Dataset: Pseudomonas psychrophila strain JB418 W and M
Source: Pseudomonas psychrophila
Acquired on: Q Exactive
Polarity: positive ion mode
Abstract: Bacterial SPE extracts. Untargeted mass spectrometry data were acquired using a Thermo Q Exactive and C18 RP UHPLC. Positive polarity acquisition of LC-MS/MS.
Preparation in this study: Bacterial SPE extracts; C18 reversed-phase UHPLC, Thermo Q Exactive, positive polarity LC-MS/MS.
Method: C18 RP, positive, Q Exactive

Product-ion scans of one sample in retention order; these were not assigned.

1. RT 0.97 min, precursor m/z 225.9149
m/z (Th):
55.9349 90.9767 197.9207 203.9378 208.9434 225.9152
rel_int:
0.07 1.00 0.06 0.08 0.08 0.15

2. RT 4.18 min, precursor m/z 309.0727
m/z (Th):
100.0217 102.0372 112.0215 114.0375 121.0283 126.0370 146.0094 158.0094 172.0247 176.0706 189.0509 206.0274 208.0430 218.7766 233.1531 242.9579 263.0859 309.0724
rel_int:
0.07 0.19 0.12 0.07 0.90 0.13 0.22 0.10 0.22 0.15 0.34 0.16 0.54 0.08 0.09 0.07 0.09 1.00

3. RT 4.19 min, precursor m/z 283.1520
m/z (Th):
61.0291 91.8679 120.1606 209.0788 210.0544 273.7280 283.1513
rel_int:
0.06 0.10 0.07 0.11 0.07 0.08 1.00

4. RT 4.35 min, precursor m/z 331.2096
m/z (Th):
64.9778 91.8666 111.0359 115.0367 282.2760 312.7104 331.2103
rel_int:
0.06 0.19 0.05 0.33 0.05 0.05 1.00

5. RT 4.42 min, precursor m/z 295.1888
m/z (Th):
81.0695 86.0966 121.0636 121.1009 123.0173 145.1846 266.0671 295.1876
rel_int:
0.07 0.08 0.06 0.08 0.06 0.07 0.07 1.00

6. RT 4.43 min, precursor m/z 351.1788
m/z (Th):
71.0670 183.8041 186.0108 202.1278 263.1630 270.9373 351.1776
rel_int:
0.04 0.05 0.05 0.06 0.06 0.05 1.00

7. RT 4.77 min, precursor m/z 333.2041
m/z (Th):
76.9671 179.1015 298.2245 333.2036
rel_int:
0.05 0.07 0.06 1.00

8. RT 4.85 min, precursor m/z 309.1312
m/z (Th):
91.8683 108.0895 203.9776 309.1309
rel_int:
0.06 0.04 0.04 1.00

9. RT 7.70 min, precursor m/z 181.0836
m/z (Th):
57.9353 98.9615 116.9720 123.0421 123.0803 139.9881 181.0842
rel_int:
0.05 0.10 1.00 0.14 0.16 0.37 0.14

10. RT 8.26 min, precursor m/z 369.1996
m/z (Th):
58.9680 62.9429 72.9375 73.9380 88.9505 90.9480 90.9767 91.8674 93.0639 108.1027 113.9635 149.9034 157.9480 179.9282 209.0790 285.8636 301.2123 302.2152
rel_int:
0.07 0.06 0.11 0.07 0.06 0.09 0.22 0.11 0.07 0.07 0.16 0.07 0.08 0.08 0.47 0.08 1.00 0.11

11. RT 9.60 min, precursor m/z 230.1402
m/z (Th):
91.8651 91.8700 94.9066 96.9189 148.0871 162.9982 230.1403
rel_int:
0.12 0.06 0.06 0.06 0.16 0.07 1.00

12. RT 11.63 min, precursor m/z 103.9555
m/z (Th):
62.4121 62.9294
rel_int:
0.04 1.00

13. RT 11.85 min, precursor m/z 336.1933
m/z (Th):
58.9021 64.9778 91.8639 91.8687 107.0611 124.0869 131.8931 185.0013 200.9520 213.1138 215.8452 218.8678 254.1406 264.1744 319.1717 336.1937
rel_int:
0.04 1.00 0.05 0.07 0.05 0.16 0.05 0.05 0.10 0.38 0.05 0.06 0.07 0.05 0.05 0.60
